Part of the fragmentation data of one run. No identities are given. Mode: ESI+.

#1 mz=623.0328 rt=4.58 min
269.939 | 0.12
289.944 | 0.14
331.954 | 0.29
351.960 | 0.17
393.971 | 0.38
413.977 | 0.24
415.975 | 0.18
455.988 | 0.28
475.993 | 0.30
477.990 | 0.44
540.007 | 0.74
541.012 | 0.12
558.017 | 0.30
623.032 | 1.00

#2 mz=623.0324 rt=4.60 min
269.938 | 0.12
289.944 | 0.17
291.939 | 0.11
331.954 | 0.21
351.960 | 0.14
393.972 | 0.33
413.977 | 0.22
415.972 | 0.14
455.987 | 0.23
475.994 | 0.26
477.989 | 0.42
540.006 | 0.73
558.016 | 0.25
623.032 | 1.00

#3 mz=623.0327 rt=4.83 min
125.991 | 0.10
289.944 | 0.14
290.928 | 0.09
331.954 | 0.21
351.959 | 0.13
393.970 | 0.33
413.976 | 0.20
415.971 | 0.20
455.989 | 0.27
475.996 | 0.25
477.989 | 0.28
540.006 | 0.74
558.020 | 0.29
623.031 | 1.00

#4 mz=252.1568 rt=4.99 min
206.154 | 0.06
234.148 | 0.09
250.142 | 0.14
252.157 | 1.00

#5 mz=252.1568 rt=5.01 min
206.153 | 0.04
234.147 | 0.06
250.143 | 0.05
252.157 | 1.00

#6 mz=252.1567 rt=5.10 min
124.992 | 0.03
252.157 | 1.00

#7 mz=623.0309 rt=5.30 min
125.991 | 0.13
269.939 | 0.18
289.943 | 0.15
331.954 | 0.28
351.958 | 0.19
393.970 | 0.34
413.977 | 0.26
415.972 | 0.21
455.987 | 0.29
475.994 | 0.27
477.990 | 0.40
540.006 | 0.79
558.017 | 0.25
623.031 | 1.00

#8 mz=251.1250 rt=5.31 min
250.143 | 0.05
251.125 | 1.00

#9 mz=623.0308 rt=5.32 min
269.938 | 0.12
289.946 | 0.16
331.953 | 0.20
351.959 | 0.17
353.955 | 0.12
393.971 | 0.39
413.977 | 0.16
415.972 | 0.19
455.986 | 0.22
475.993 | 0.28
477.989 | 0.36
540.006 | 0.77
558.014 | 0.25
623.031 | 1.00

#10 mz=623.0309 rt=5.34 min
125.991 | 0.13
269.936 | 0.17
289.943 | 0.16
331.953 | 0.22
351.960 | 0.23
393.970 | 0.46
413.978 | 0.23
415.974 | 0.19
455.987 | 0.26
475.995 | 0.29
477.990 | 0.35
540.005 | 0.69
558.018 | 0.22
623.031 | 1.00

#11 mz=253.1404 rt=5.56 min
251.126 | 0.20
253.141 | 1.00

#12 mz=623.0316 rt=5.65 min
125.992 | 0.09
186.964 | 0.10
289.942 | 0.15
331.955 | 0.23
351.959 | 0.17
393.970 | 0.38
413.977 | 0.23
415.971 | 0.20
455.988 | 0.22
475.994 | 0.30
477.988 | 0.35
540.005 | 0.78
558.014 | 0.27
623.031 | 1.00

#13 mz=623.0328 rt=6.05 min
289.943 | 0.19
290.928 | 0.14
331.954 | 0.24
351.960 | 0.21
393.970 | 0.42
413.976 | 0.23
415.972 | 0.21
455.988 | 0.26
475.993 | 0.32
477.989 | 0.38
540.006 | 0.80
541.009 | 0.14
558.016 | 0.27
623.030 | 1.00

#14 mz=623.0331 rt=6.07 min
287.948 | 0.13
289.944 | 0.17
331.953 | 0.25
351.959 | 0.22
353.956 | 0.12
393.971 | 0.37
413.978 | 0.22
415.972 | 0.20
455.988 | 0.30
475.994 | 0.33
477.991 | 0.42
540.006 | 0.95
558.018 | 0.30
623.031 | 1.00

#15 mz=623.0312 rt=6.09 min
269.937 | 0.15
289.944 | 0.19
290.928 | 0.11
331.954 | 0.20
351.961 | 0.18
393.970 | 0.39
413.979 | 0.21
415.973 | 0.14
455.988 | 0.25
475.996 | 0.27
477.991 | 0.41
540.007 | 0.65
558.019 | 0.22
623.031 | 1.00

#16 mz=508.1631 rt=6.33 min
162.091 | 0.03
183.068 | 0.25
216.048 | 1.00
217.050 | 0.17
508.162 | 0.08

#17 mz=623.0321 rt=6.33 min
125.991 | 0.14
289.943 | 0.17
331.955 | 0.22
351.959 | 0.17
353.956 | 0.12
393.971 | 0.35
413.977 | 0.19
415.975 | 0.16
455.988 | 0.23
475.992 | 0.32
477.988 | 0.39
540.006 | 0.67
558.018 | 0.24
623.030 | 1.00

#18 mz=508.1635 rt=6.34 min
85.028 | 0.03
162.093 | 0.03
183.068 | 0.30
216.048 | 1.00
217.050 | 0.11
218.044 | 0.04
508.165 | 0.07

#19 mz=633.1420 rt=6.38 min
113.070 | 0.12
185.038 | 0.11
209.037 | 0.07
226.064 | 0.45
227.050 | 0.16
244.075 | 0.28
254.060 | 0.10
309.047 | 0.12
343.107 | 0.19
350.062 | 0.09
624.134 | 0.16
624.637 | 0.11
625.134 | 0.09
633.140 | 1.00

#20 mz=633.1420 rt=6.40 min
113.071 | 0.08
167.027 | 0.06
185.038 | 0.08
226.064 | 0.46
227.049 | 0.12
244.074 | 0.26
254.059 | 0.10
309.049 | 0.10
343.109 | 0.16
350.065 | 0.08
624.137 | 0.13
624.635 | 0.10
625.135 | 0.06
633.140 | 1.00

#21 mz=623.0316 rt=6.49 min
269.937 | 0.16
280.188 | 0.11
289.943 | 0.15
331.955 | 0.30
351.960 | 0.18
393.970 | 0.37
413.977 | 0.24
415.977 | 0.18
455.987 | 0.31
475.995 | 0.29
477.989 | 0.39
540.006 | 0.76
558.018 | 0.30
623.030 | 1.00

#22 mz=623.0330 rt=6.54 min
278.174 | 0.11
289.944 | 0.17
291.939 | 0.11
331.954 | 0.24
351.960 | 0.18
393.969 | 0.29
413.977 | 0.24
415.972 | 0.15
455.988 | 0.26
475.993 | 0.28
477.988 | 0.37
540.006 | 0.67
558.017 | 0.27
623.031 | 1.00

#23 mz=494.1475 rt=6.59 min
86.096 | 0.05
136.061 | 0.04
182.097 | 0.04
202.032 | 1.00
203.035 | 0.12
215.082 | 0.04
228.102 | 0.04
494.145 | 0.13

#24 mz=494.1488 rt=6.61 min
182.094 | 0.04
184.074 | 0.06
202.032 | 1.00
203.035 | 0.15
228.101 | 0.05
494.146 | 0.12

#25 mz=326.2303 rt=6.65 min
95.086 | 0.03
326.230 | 1.00

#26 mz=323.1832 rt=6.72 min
305.211 | 0.11
323.184 | 1.00

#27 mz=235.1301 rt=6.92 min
121.065 | 0.08
235.130 | 1.00

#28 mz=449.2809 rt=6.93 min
110.071 | 0.05
136.062 | 0.36
137.045 | 0.71
138.048 | 0.06
235.131 | 1.00
236.135 | 0.23
237.146 | 0.13
449.279 | 0.30

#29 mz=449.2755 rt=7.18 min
83.085 | 0.04
137.045 | 1.00
138.047 | 0.09
431.263 | 0.11
447.293 | 0.40
449.276 | 0.51

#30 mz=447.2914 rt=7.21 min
134.045 | 0.07
136.060 | 0.04
137.046 | 0.45
447.292 | 1.00

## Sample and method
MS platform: impact II
Method: positive mode, impact II
Run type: blank
Study: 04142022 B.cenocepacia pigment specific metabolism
